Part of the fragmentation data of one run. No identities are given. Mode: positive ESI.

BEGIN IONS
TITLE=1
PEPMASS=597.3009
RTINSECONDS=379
155.0853 46
245.1475 41
288.1328 35
319.2296 39
331.2180 62
403.2668 38
469.2157 36
469.2539 65
478.2427 57
508.2487 60
509.2819 80
536.3060 36
537.2354 35
537.2771 90
541.2775 48
551.2527 48
569.2740 123
569.3029 134
570.2714 95
595.2646 36
595.3810 884
597.3057 999
END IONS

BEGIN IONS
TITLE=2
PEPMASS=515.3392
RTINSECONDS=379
188.1146 56
200.1138 45
207.7673 55
215.0329 43
261.1071 57
276.1917 94
301.2130 43
308.1120 51
335.0946 48
352.1707 49
363.2365 61
370.2452 49
388.2451 563
389.2449 322
402.2566 68
403.1869 70
404.1545 42
415.2847 46
497.2868 42
499.3393 55
513.3452 81
515.3448 999
END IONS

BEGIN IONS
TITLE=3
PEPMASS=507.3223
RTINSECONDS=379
122.0685 556
125.9736 443
157.0843 490
172.0725 575
173.0189 452
179.1764 500
197.1072 556
206.1275 490
209.0976 462
232.1348 537
233.0059 452
254.9246 471
255.1153 999
262.0244 462
287.1573 500
298.0231 433
353.2022 443
381.1812 830
391.2089 895
421.2154 565
431.6946 603
460.1722 452
END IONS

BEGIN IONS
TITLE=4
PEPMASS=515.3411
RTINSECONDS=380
161.0098 24
209.0861 26
259.1427 33
259.1652 24
267.9986 24
276.1937 86
277.1987 29
279.1471 24
281.0423 26
295.2057 24
315.1946 26
327.2070 25
372.2355 24
388.2465 543
389.2476 152
389.3257 25
390.2473 31
402.2616 63
437.1868 26
472.1821 33
512.3511 29
515.3450 999
END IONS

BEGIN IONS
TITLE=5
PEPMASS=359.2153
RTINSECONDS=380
54.0192 96
91.0629 86
139.0394 215
145.0258 86
151.0369 999
152.0435 95
187.0796 104
187.1578 101
191.0670 147
191.1182 88
193.0130 95
203.1773 91
217.0924 96
255.1723 315
256.1846 88
273.1425 96
313.1592 91
318.2405 99
341.2085 346
357.1807 135
357.2102 111
359.2138 396
END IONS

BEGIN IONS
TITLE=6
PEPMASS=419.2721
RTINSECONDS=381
137.1054 73
149.0216 83
167.0015 70
173.0215 77
194.9200 97
203.0610 77
211.0689 111
218.0876 97
227.1227 70
229.0704 73
230.0806 79
264.1906 115
297.2849 72
317.1338 79
341.2041 85
342.2032 72
345.2140 89
357.2270 81
363.1834 72
375.1812 89
378.2766 72
419.2773 999
END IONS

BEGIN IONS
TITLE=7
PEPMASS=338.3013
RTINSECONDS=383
57.9105 93
95.0831 102
109.1008 90
142.1232 83
155.1645 85
156.1751 81
177.1239 79
191.0987 99
194.0843 90
201.1313 86
207.1002 788
208.1012 234
217.0863 106
252.2310 250
254.2415 79
268.2248 222
287.1908 86
308.1674 130
310.3078 92
320.2291 93
336.2173 79
338.3052 999
END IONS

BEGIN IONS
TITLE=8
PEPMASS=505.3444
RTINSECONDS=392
189.0987 104
203.0497 87
225.1297 81
238.0578 98
247.1053 89
249.1525 106
252.0730 89
259.0980 96
270.1435 104
270.3169 94
273.2204 102
312.0931 110
315.0323 94
331.2225 83
360.8019 89
369.1090 93
398.1916 89
429.2200 89
449.3040 96
472.1348 85
503.2900 119
505.3470 999
END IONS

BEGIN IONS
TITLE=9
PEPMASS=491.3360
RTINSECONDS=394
135.0786 82
176.0478 70
222.1386 77
265.1485 931
266.1517 131
271.1551 80
283.1579 999
284.1618 172
288.1599 73
301.1675 298
302.1787 108
303.1837 111
378.2689 79
389.4554 80
409.3243 70
413.2717 103
417.2217 70
447.0541 91
453.2654 71
472.2947 80
489.2933 83
491.3382 199
END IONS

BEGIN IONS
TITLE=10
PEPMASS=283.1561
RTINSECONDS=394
111.1180 336
114.1449 503
132.9911 320
137.1357 312
139.1098 304
143.1050 360
148.1217 336
163.1533 431
164.9913 320
167.0607 431
173.1551 384
209.1034 320
209.1955 392
219.1764 352
227.2067 376
243.1916 320
249.1964 296
257.2496 320
265.1500 663
265.2559 384
266.1480 735
283.1581 999
END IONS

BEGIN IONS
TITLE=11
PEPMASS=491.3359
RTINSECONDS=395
142.0737 87
153.8487 76
157.1194 70
158.0187 81
168.0422 135
183.0639 70
209.1889 91
242.0788 81
265.1469 999
266.1517 91
283.1574 955
284.1616 161
285.1556 141
287.1474 70
301.1697 532
302.1772 123
321.1158 91
347.2991 71
414.2738 82
418.1044 91
489.2572 76
491.3358 327
END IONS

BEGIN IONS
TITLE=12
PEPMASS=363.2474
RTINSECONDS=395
107.0836 65
119.0835 51
121.1052 75
134.9676 60
157.0944 64
161.0892 55
176.0769 85
183.0181 65
207.1207 64
217.1629 76
222.0971 75
262.1116 61
265.1500 115
283.1549 72
286.3059 80
287.3160 55
299.1328 54
304.9933 55
319.0756 68
322.1473 57
361.2381 53
363.2514 999
END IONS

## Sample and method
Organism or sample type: Cyanobacteria
Acquired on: maXis
Preparation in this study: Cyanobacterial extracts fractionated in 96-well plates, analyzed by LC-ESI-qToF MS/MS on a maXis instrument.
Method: LC-ESI-qToF MS/MS, maXis
Title: Cyanobacteria
